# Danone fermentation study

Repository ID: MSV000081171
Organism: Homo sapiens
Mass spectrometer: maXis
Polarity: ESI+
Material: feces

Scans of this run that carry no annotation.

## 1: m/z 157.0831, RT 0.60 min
89.062	4
99.041	5
107.000	10
110.059	7
112.115	23
125.001	17
125.035	8
128.114	9
130.068	7
133.042	10
134.040	8
135.068	9
137.969	9
141.081	5
149.030	8
157.084	100

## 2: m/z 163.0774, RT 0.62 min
100.080	9
105.038	30
106.067	7
113.953	10
119.004	6
127.074	9
144.021	6
147.883	15
163.075	100

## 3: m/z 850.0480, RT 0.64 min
175.986	4
245.938	6
276.975	2
292.014	2
319.937	4
324.924	2
389.830	2
427.938	2
433.940	2
449.962	5
451.953	3
482.016	2
507.077	2
516.977	2
543.956	5
554.031	3
561.611	2
563.957	4
565.957	4
622.179	2
635.985	3
637.414	2
655.964	5
675.981	16
683.301	2
694.001	2
726.649	3
778.444	2
807.869	4
808.002	100
808.080	3
809.000	21
841.545	2
850.052	21

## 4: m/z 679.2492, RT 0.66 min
141.102	3
210.116	2
263.105	3
269.963	2
321.036	2
331.079	3
334.210	3
336.125	2
336.346	2
337.105	48
338.108	14
339.113	2
351.058	2
357.907	3
365.023	2
365.079	3
365.135	100
366.134	16
367.143	4
378.772	3
393.060	3
408.794	3
424.972	3
436.977	2
455.162	3
458.068	4
482.967	3
520.623	3
524.974	3
542.891	2
553.650	2
563.336	3
597.944	4
606.729	3
612.529	4
646.042	2

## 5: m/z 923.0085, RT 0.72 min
175.987	5
185.950	3
229.924	8
245.936	7
246.922	4
247.931	14
248.918	5
250.909	4
256.966	3
299.925	3
319.934	7
321.929	14
339.939	3
341.934	5
431.949	4
433.943	6
451.958	3
453.948	10
454.948	4
543.965	5
545.954	5
563.965	3
565.962	23
566.959	4
657.969	5
675.983	5
677.978	46
678.975	7
789.990	60
790.995	7
808.001	3
923.015	100

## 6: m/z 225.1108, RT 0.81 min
81.034	7
91.056	7
97.057	8
114.952	6
116.067	9
125.027	7
136.931	10
141.959	7
146.096	4
155.111	5
159.971	7
161.973	15
163.038	7
166.092	7
169.074	7
177.059	5
178.107	8
178.129	8
183.110	4
185.009	6
188.075	5
196.979	5
202.981	4
206.079	11
214.987	4
215.031	7
218.972	7
225.110	100

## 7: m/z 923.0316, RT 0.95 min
175.988	8
185.948	9
229.922	9
236.963	6
245.938	17
246.922	5
247.933	30
248.916	9
249.930	5
250.913	16
256.971	6
299.927	9
319.932	9
320.921	5
321.930	23
341.934	12
411.943	5
431.945	6
433.944	17
451.954	11
453.951	18
454.948	7
543.961	8
545.962	15
563.969	7
565.964	37
566.963	8
657.971	11
675.981	7
677.979	77
678.983	11
789.990	100
790.997	21

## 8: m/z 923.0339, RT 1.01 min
185.950	7
227.924	6
232.921	6
243.942	8
245.935	9
246.920	10
247.934	27
248.915	7
250.912	15
259.933	6
299.925	6
317.939	6
319.934	15
321.929	37
339.937	6
341.938	7
431.944	9
433.947	13
451.957	8
453.950	17
454.931	7
543.961	7
545.957	13
563.975	6
565.963	37
566.952	9
657.972	11
675.990	9
677.975	83
678.975	12
789.990	100
790.992	20

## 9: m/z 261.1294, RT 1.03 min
85.063	4
87.098	5
113.135	5
117.061	5
119.084	4
143.112	6
144.074	6
150.060	5
151.077	3
152.107	4
159.095	6
160.057	5
160.086	5
161.015	4
171.079	4
173.047	4
179.995	4
180.118	5
183.099	8
184.103	6
188.062	4
190.062	6
194.040	6
195.960	7
198.932	7
205.016	4
207.022	4
211.005	4
216.127	4
221.044	5
223.093	4
225.093	6
228.891	5
244.115	4
245.102	6
261.128	100

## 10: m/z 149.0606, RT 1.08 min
77.040	1
93.072	2
101.003	1
103.009	1
104.007	1
105.033	21
113.054	2
122.019	2
126.969	2
132.001	1
134.971	1
149.060	100

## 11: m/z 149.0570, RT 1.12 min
99.004	1
105.033	20
106.037	3
122.060	1
129.025	2
130.129	2
132.008	1
134.012	1
134.040	1
149.059	100

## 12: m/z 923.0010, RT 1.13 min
175.989	3
185.947	5
229.923	5
232.921	3
245.938	7
246.920	4
247.933	21
248.917	3
250.912	5
299.928	5
319.934	10
320.917	3
321.929	17
339.940	5
341.938	4
431.946	4
433.942	4
451.952	3
453.949	12
454.936	4
545.957	6
563.970	3
565.962	15
566.957	3
655.981	3
657.975	5
675.982	4
677.975	40
678.976	6
769.985	3
789.990	59
790.994	7
808.004	4
923.013	100

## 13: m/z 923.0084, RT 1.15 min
175.990	4
229.921	5
245.937	6
247.932	14
248.916	4
250.910	7
256.969	3
299.927	3
319.934	11
321.929	13
339.938	4
341.936	4
342.919	3
411.940	3
431.945	4
433.944	8
453.950	11
543.963	3
545.959	7
563.970	3
565.963	24
655.974	3
657.973	4
675.979	4
677.977	40
678.974	9
789.989	54
790.993	10
923.013	100

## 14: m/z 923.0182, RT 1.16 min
175.988	5
185.949	3
227.924	3
229.924	4
236.959	3
245.937	7
246.920	3
247.932	23
248.918	3
249.924	3
250.913	9
256.967	4
299.927	4
319.933	10
320.919	3
321.930	16
339.942	4
341.936	6
342.917	3
431.948	3
433.941	6
451.954	4
453.952	11
454.941	4
543.957	4
545.961	6
565.963	20
566.958	3
657.972	4
675.977	3
677.979	34
678.973	5
789.990	57
790.993	7
923.013	100

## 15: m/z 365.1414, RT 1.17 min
81.034	47
99.116	43
120.080	48
128.063	59
132.094	57
149.061	34
156.081	40
169.013	34
179.028	36
179.088	60
186.106	36
207.053	41
207.201	45
208.943	59
209.088	43
213.979	52
222.069	34
223.038	57
243.095	100
250.885	38
265.047	57
273.066	34
275.093	38
278.148	36
280.067	40
291.099	40
306.056	34
308.083	60
309.144	40
310.068	50
327.087	47
329.113	40
336.176	34
346.184	64
356.269	38
363.166	34

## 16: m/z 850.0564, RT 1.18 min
154.999	3
175.991	5
184.965	3
205.110	3
245.933	4
249.898	4
258.955	2
282.161	3
320.905	2
320.928	2
325.009	2
340.919	3
348.995	2
417.001	3
422.806	2
429.017	3
431.950	3
451.961	3
458.864	2
471.964	5
525.958	3
529.922	3
550.526	3
563.958	3
635.965	4
669.063	2
675.861	3
675.924	3
675.986	3
693.995	3
700.539	2
807.883	5
808.002	100
808.998	28
809.985	3
850.046	36

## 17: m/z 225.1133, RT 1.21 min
95.050	30
106.044	44
107.048	76
108.053	43
128.983	33
130.065	33
134.098	33
143.085	32
147.031	48
149.059	29
150.987	65
154.940	27
161.107	100
165.050	38
166.117	33
179.119	51
183.057	48
183.097	44
183.997	49
191.077	56
193.044	41
197.126	83
201.990	49
202.019	86
206.056	52
206.078	30
207.106	32
209.081	70
210.010	30
214.045	71
219.140	38
220.034	37

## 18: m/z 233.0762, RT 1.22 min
87.046	3
95.049	5
105.033	11
118.076	4
145.016	3
155.065	5
157.059	4
163.027	4
165.045	4
180.999	3
181.043	4
192.977	3
193.101	5
198.110	4
200.072	8
206.121	3
209.040	3
209.066	7
209.979	4
211.941	5
223.048	3
225.064	4
230.086	9
231.176	4
231.218	4
233.077	100

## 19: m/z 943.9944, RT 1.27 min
245.108	5
361.957	5
380.854	5
389.074	5
396.794	5
409.954	12
433.984	7
444.228	10
446.053	5
472.514	5
498.887	6
525.398	7
529.882	8
534.951	5
586.938	7
589.831	5
604.957	5
628.533	5
673.017	4
679.906	7
700.004	5
710.437	9
726.085	5
741.513	5
747.566	5
750.500	5
761.125	4
761.556	7
780.020	7
789.997	5
856.882	5
859.948	5
921.988	8
941.003	5
941.485	5
943.985	100

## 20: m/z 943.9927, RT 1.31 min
249.922	8
288.039	7
310.195	6
333.976	8
334.104	10
349.067	9
353.895	11
416.117	8
416.955	7
434.066	6
454.922	8
456.864	6
472.167	11
490.931	6
506.988	6
521.685	9
549.055	6
566.924	6
598.852	10
618.860	8
620.929	6
630.000	6
631.010	6
643.864	8
657.582	7
662.844	6
692.961	7
736.698	9
739.330	7
739.993	9
766.506	11
823.230	6
851.148	7
923.252	6
941.990	7
943.993	100

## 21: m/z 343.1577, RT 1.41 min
83.931	4
105.034	32
106.035	6
113.108	3
117.091	3
140.070	3
145.129	3
149.062	4
155.116	4
159.067	2
163.074	100
164.080	13
165.073	2
190.062	3
192.993	4
201.139	4
202.013	4
204.026	3
211.153	4
212.938	3
221.023	3
227.058	3
234.079	3
237.052	2
246.152	3
247.102	3
283.265	5
286.918	2
300.114	2
318.886	2
321.001	2
323.092	4
323.198	2
341.208	3
341.254	6

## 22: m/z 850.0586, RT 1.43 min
149.041	2
196.003	3
228.907	2
245.937	3
246.872	3
248.916	2
319.938	5
340.984	2
359.948	3
431.927	3
448.169	2
543.896	2
543.953	3
563.975	3
577.898	3
583.971	2
607.973	3
675.982	14
676.972	3
695.989	3
808.002	100
808.999	11
811.011	3
828.186	2

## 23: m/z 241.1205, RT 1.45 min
134.100	10
135.094	8
139.051	9
154.152	13
160.969	6
164.077	14
169.073	6
175.042	8
178.953	8
181.082	10
189.004	6
191.016	8
197.129	100
200.968	7
205.002	7
209.067	6
212.927	6
221.032	7
223.107	9
223.160	8
225.141	9
231.095	8
233.076	6

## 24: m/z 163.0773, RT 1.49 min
100.113	9
105.033	100
117.965	9
131.043	8
139.045	11
151.059	11
163.074	83

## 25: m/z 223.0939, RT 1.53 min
97.103	2
105.035	2
107.086	4
111.082	2
113.022	2
122.098	2
127.071	2
140.960	1
145.048	2
147.082	1
150.982	1
153.001	2
153.940	1
159.978	1
164.983	2
170.003	2
172.937	2
177.980	1
179.001	2
181.007	2
184.074	3
185.079	2
186.049	2
198.132	2
200.073	3
204.073	2
205.085	2
210.079	1
211.139	2
215.023	2
218.165	2
223.094	100

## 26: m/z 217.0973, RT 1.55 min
95.088	7
99.044	14
105.033	58
111.079	11
113.093	8
119.088	7
127.990	5
128.079	10
138.986	7
141.058	8
143.074	8
144.059	8
144.082	100
145.085	31
155.061	6
155.102	9
159.093	7
163.026	5
181.083	7
182.989	7
183.047	7
183.103	89
185.039	6
189.028	6
192.942	9
195.109	16
197.010	18
201.046	8
201.078	6
201.117	18
211.020	5
215.025	54
217.101	99

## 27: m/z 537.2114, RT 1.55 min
97.027	3
193.064	2
193.973	3
216.121	2
223.093	6
225.109	15
228.287	3
235.095	3
253.094	2
256.966	3
260.110	3
272.023	3
303.041	3
308.352	3
324.880	3
329.121	3
333.888	2
337.059	7
337.105	100
338.108	39
339.097	3
366.084	3
386.029	3
391.950	3
393.012	2
395.456	2
420.098	2
429.012	2
430.208	3
434.131	4
445.124	4
445.951	2
447.108	2
488.125	4
498.490	3
507.475	3

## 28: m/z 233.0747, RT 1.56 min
104.909	44
105.034	61
107.083	54
113.966	85
123.057	51
133.048	66
143.051	49
155.068	46
163.016	51
166.917	46
170.919	39
171.029	83
185.016	66
186.953	54
193.040	63
197.087	59
199.098	51
205.016	44
209.060	95
211.090	61
215.023	100
215.134	51

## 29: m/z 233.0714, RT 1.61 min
98.058	46
105.034	100
114.050	20
119.072	18
139.072	22
159.063	40
165.022	20
167.025	27
179.115	27
184.053	29
185.925	27
186.115	24
188.050	35
217.162	51
218.071	40
220.061	26
230.940	30

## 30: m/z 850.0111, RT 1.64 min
245.936	5
248.952	3
268.932	3
275.926	3
318.991	3
320.921	2
328.964	3
369.953	3
431.950	4
453.771	4
463.047	4
471.971	4
479.559	3
543.966	7
563.963	7
564.970	2
574.037	4
635.749	3
654.840	3
675.410	2
675.906	3
675.962	7
676.015	3
694.000	5
695.985	4
697.641	3
698.949	3
717.653	3
787.050	3
789.164	2
805.431	3
807.575	3
807.865	4
808.001	100
809.005	24
810.039	2

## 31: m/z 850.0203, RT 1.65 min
206.976	2
228.920	3
236.962	2
237.945	3
299.926	3
315.941	3
317.941	4
319.938	4
373.083	2
431.941	4
451.951	4
452.058	2
541.083	2
563.968	4
635.970	3
675.909	2
675.985	8
695.978	3
808.000	100
808.923	3
809.003	11

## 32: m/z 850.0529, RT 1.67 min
153.989	2
175.994	4
176.054	2
230.931	2
245.938	10
248.915	4
268.922	2
299.932	2
319.929	3
325.125	2
386.226	2
390.987	2
431.949	3
438.798	2
451.951	4
466.790	2
511.134	2
523.956	3
543.951	3
544.977	2
563.969	4
583.959	2
589.528	2
594.511	2
655.973	4
675.968	7
677.987	3
696.007	2
807.848	2
808.000	100
808.073	2
808.852	2
809.009	21
810.008	3

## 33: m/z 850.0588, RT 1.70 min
177.003	3
228.908	4
235.098	3
245.940	4
317.674	2
319.933	4
339.944	3
393.115	2
451.954	3
471.962	2
480.012	2
563.995	3
587.010	2
592.032	2
613.087	3
675.984	11
695.975	3
807.906	5
808.002	100
808.929	4
809.002	15
850.054	13

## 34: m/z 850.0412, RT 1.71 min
76.926	5
146.021	2
163.073	3
171.998	3
236.961	3
245.940	5
246.923	2
319.937	3
391.964	3
431.947	5
432.924	3
445.815	2
451.951	3
543.949	4
569.971	2
574.008	2
630.722	2
655.974	3
675.978	11
676.987	3
677.996	2
808.003	100
809.007	18
809.992	4
850.047	32

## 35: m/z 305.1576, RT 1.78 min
100.023	2
122.038	3
124.037	2
127.073	4
137.063	12
138.043	4
138.061	2
140.975	3
141.016	3
150.057	3
158.101	5
169.107	2
173.074	3
181.048	4
183.171	3
188.065	3
190.129	3
194.029	4
197.008	3
207.056	3
207.169	3
214.055	2
217.029	2
241.034	3
244.099	3
255.061	3
256.165	3
267.114	5
276.992	3
283.022	3
287.130	3
287.279	3
288.193	3
293.024	4
303.142	3
305.155	100

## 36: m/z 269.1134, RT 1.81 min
81.068	10
87.101	7
106.081	5
107.048	7
116.070	7
133.975	8
134.057	8
134.096	48
151.122	8
156.106	6
160.080	9
161.105	24
162.101	10
172.044	5
173.075	5
178.085	82
188.979	5
193.070	5
197.130	7
198.134	5
202.011	5
205.100	89
206.101	9
209.031	6
223.110	30
224.102	10
225.124	13
226.127	8
232.032	5
233.035	5
235.165	7
251.102	5
251.183	9
259.151	6
267.159	6
269.115	100

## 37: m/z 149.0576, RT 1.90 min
81.057	1
82.079	1
84.087	1
95.048	1
105.033	19
121.065	2
128.021	1
134.052	1
141.057	1
149.059	100

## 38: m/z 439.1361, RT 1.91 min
105.035	3
130.085	3
130.852	4
143.110	3
145.101	3
149.060	4
167.069	3
171.061	2
182.079	3
195.090	2
211.082	3
211.107	3
212.048	2
212.096	2
214.132	3
231.061	100
231.154	2
232.065	13
233.081	14
234.077	3
237.026	3
249.066	4
278.093	4
283.046	3
304.052	3
306.161	6
334.092	10
337.093	5
345.057	3
358.962	3
373.181	3
388.208	3
391.172	2
425.087	2
430.670	2
437.194	3

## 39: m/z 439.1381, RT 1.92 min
125.059	5
126.052	5
129.090	4
132.107	5
149.063	11
153.054	5
178.996	4
180.138	5
185.087	5
209.063	6
221.073	5
229.005	5
229.067	5
230.103	4
231.063	100
232.069	16
233.074	9
237.060	5
237.115	5
248.109	5
259.089	5
267.057	5
280.110	5
292.990	5
304.147	6
305.046	5
307.949	5
318.903	5
334.098	6
334.996	5
389.094	4
391.263	4
392.128	5
406.080	5
418.424	5
428.658	5

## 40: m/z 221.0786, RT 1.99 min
134.997	7
137.061	5
142.062	7
151.072	8
161.132	7
163.073	10
169.083	9
171.992	8
176.070	10
177.053	8
179.001	11
179.110	10
185.022	5
187.066	5
191.090	10
195.050	8
197.015	6
202.145	5
221.081	100
